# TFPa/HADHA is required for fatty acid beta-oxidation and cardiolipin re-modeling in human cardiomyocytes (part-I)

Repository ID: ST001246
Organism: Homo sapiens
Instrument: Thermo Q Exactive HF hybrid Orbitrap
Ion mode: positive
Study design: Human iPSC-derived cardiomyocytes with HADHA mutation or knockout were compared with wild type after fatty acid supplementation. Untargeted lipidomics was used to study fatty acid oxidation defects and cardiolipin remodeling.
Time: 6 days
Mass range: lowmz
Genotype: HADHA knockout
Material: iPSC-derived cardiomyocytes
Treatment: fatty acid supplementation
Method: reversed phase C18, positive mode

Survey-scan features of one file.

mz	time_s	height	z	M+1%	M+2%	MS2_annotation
839.7464	656	3.1e6	1	57	20	C53H100NaO5+
150.0266	657	3.0e6	1	7	-
149.0233	661	3.6e7	-	-	-	C8H5O3+
301.1409	661	9.0e6	1	19	2
131.1623	662	3.6e6	-	-	-
149.0233	663	3.4e7	-	-	-	C8H5O3+
163.1328	663	3.3e6	-	-	-
857.7569	664	3.1e6	1	53	18
878.8170	666	1.4e8	1	61	20	TG 52:1, C55H104O6 [M+NH4]+
904.8324	666	1.0e8	1	64	22	TG 54:2, C57H106O6 [M+NH4]+
852.8013	666	6.0e7	1	60	18
948.8946	666	9.2e6	1	61	24
974.9107	666	5.4e6	-	-	-
922.8789	666	4.6e6	1	59	22
962.9100	666	3.2e6	1	75	28
912.8378	666	2.8e6	1	57	-
975.9137	668	3.9e6	-	-	-
930.8477	668	2.8e7	1	67	26
883.7721	668	6.8e6	1	62	19	C55H104O6 [M+Na]+
909.7876	668	6.1e6	1	60	18	C57H106O6 [M+Na]+
834.7909	668	3.0e6	1	66	-
149.0233	670	3.2e7	-	-	-	C8H5O3+
149.0233	672	3.5e7	-	-	-	C8H5O3+
163.1328	672	3.2e6	-	-	-
367.3358	673	7.7e6	1	31	-
982.8792	674	3.5e6	1	60	28	TG 60:5, C63H112O6 [M+NH4]+
815.7462	674	3.3e6	1	56	18
836.8066	674	2.8e7	1	60	19	C53H102O5 [M+NH4]+
862.8222	674	1.4e7	1	59	22	C55H104O5 [M+NH4]+
810.7910	674	1.4e7	1	54	15	TG O-48:0, C51H100O5 [M+NH4]+
956.8638	674	8.6e6	1	76	26	TG 58:4, C61H110O6 [M+NH4]+
537.5241	674	8.4e6	1	37	7
841.7619	674	7.2e6	1	61	18
563.5397	674	6.9e6	1	40	9
867.7775	674	3.5e6	1	73	18
906.8847	674	2.8e6	1	70	19
163.1328	677	3.3e6	-	-	-
149.0233	680	3.7e7	-	-	-	C8H5O3+
301.1409	680	1.2e7	-	-	-
380.2793	681	3.7e6	1	23	-	C22H38NO4+
131.1623	683	3.5e6	-	-	-
413.2660	683	2.8e6	1	29	5
163.1328	686	3.3e6	-	-	-
149.0233	687	4.5e7	1	9	1	C8H5O3+
932.8636	687	9.6e6	1	69	26	TG 56:2, C59H110O6 [M+NH4]+
911.8034	687	3.6e6	1	71	23
131.1623	688	3.6e6	-	-	-
906.8480	689	1.5e7	1	66	24	TG 54:1, C57H108O6 [M+NH4]+
880.8325	689	1.2e7	1	62	19	TG 52:0, C55H106O6 [M+NH4]+
958.8790	689	4.4e6	1	67	-	TG 58:3, C61H112O6 [M+NH4]+
163.1328	691	3.5e6	-	-	-
149.0233	693	3.9e7	-	-	-	C8H5O3+
724.6968	695	2.5e8	1	54	15	CE 22:1, C49H86O2 [M+NH4]+
729.6517	695	1.8e7	1	56	16
1076.0139	695	9.6e6	1	84	-
175.1481	695	3.0e6	-	-	-
369.3515	696	7.9e8	1	29	4	C27H45+
161.1324	696	4.6e6	1	15	-	C12H17+
243.2106	696	4.3e6	1	20	-	C18H27+
147.1168	696	3.3e6	-	-	-	C11H15+
386.3775	696	2.8e6	1	28	-
149.0233	696	3.5e7	-	-	-	C8H5O3+
865.8409	697	8.8e6	-	-	-
591.5706	697	3.1e6	1	39	-
1078.0207	697	3.0e6	1	31	-
149.0233	698	3.5e7	-	-	-	C8H5O3+
864.8377	698	1.5e7	-	-	-	C55H106O5 [M+NH4]+
838.8219	698	1.1e7	1	53	17	C53H104O5 [M+NH4]+
565.5552	698	4.8e6	1	41	-
866.8435	698	2.9e6	1	20	-
141.0004	699	3.8e6	-	-	-
163.1328	700	3.3e6	-	-	-
149.0233	700	3.8e7	-	-	-	C8H5O3+
163.1328	702	3.4e6	-	-	-
301.1410	703	1.2e7	1	17	-
149.0233	708	4.6e7	1	9	-	C8H5O3+
413.2661	709	3.0e6	1	27	-
131.1623	710	3.7e6	-	-	-
163.1328	710	3.5e6	-	-	-
131.1623	718	3.8e6	-	-	-
149.0233	720	4.8e7	-	-	-	C8H5O3+
149.0233	725	6.9e7	1	9	-	C8H5O3+
391.2842	725	2.1e7	1	27	4
280.1623	725	1.9e7	1	10	1
478.3890	725	8.3e6	1	36	-	C29H52NO4+
380.2794	725	6.9e6	-	-	-	C22H38NO4+
492.4046	725	2.9e6	1	34	-	C30H54NO4+
131.1626	726	4.3e6	-	-	-
149.0233	729	5.7e7	1	9	-	C8H5O3+
131.1623	729	4.4e6	-	-	-
279.1590	731	1.1e8	-	-	-
149.0233	731	7.2e7	1	9	-	C8H5O3+
205.0859	731	2.1e7	1	14	-	C12H13O3+
163.1328	733	3.3e6	-	-	-
214.0896	734	1.9e8	1	11	4
158.0270	734	1.2e7	1	6	5
141.0004	734	3.9e6	-	-	-
149.0233	735	5.8e7	-	-	-	C8H5O3+
131.1623	735	4.7e6	-	-	-
131.1623	739	5.0e6	-	-	-
369.3513	741	7.2e7	1	29	4	C27H45+
1045.0043	741	2.2e7	1	75	30
1027.9774	741	5.0e6	1	78	33
1115.0826	741	4.7e6	1	83	36
659.6334	741	3.9e6	1	54	11
1049.9597	741	3.5e6	1	83	32
149.0233	742	6.7e7	-	-	-	C8H5O3+
366.2638	747	1.7e7	-	-	-	C21H36NO4+
150.0266	747	5.8e6	1	3	-
149.0233	749	6.3e7	-	-	-	C8H5O3+
163.1328	750	3.2e6	-	-	-
191.0702	751	3.5e6	-	-	-	C11H11O3+
209.0808	753	4.3e6	-	-	-
149.0233	755	6.5e7	-	-	-	C8H5O3+
367.2672	755	4.3e6	-	-	-
163.1328	757	3.4e6	-	-	-
131.1623	760	5.8e6	1	5	-
130.1590	760	6.1e7	1	0	-	C8H20N+
228.1049	761	4.0e6	1	10	-	C11H18NO2S+
413.2661	761	3.1e6	1	25	2
301.1410	761	1.5e7	1	17	2
226.9514	762	5.8e6	1	4	-
317.1149	762	3.1e6	1	19	7
186.0581	762	2.9e7	1	7	3
163.1328	766	3.2e6	-	-	-
158.0270	767	7.5e6	-	-	-
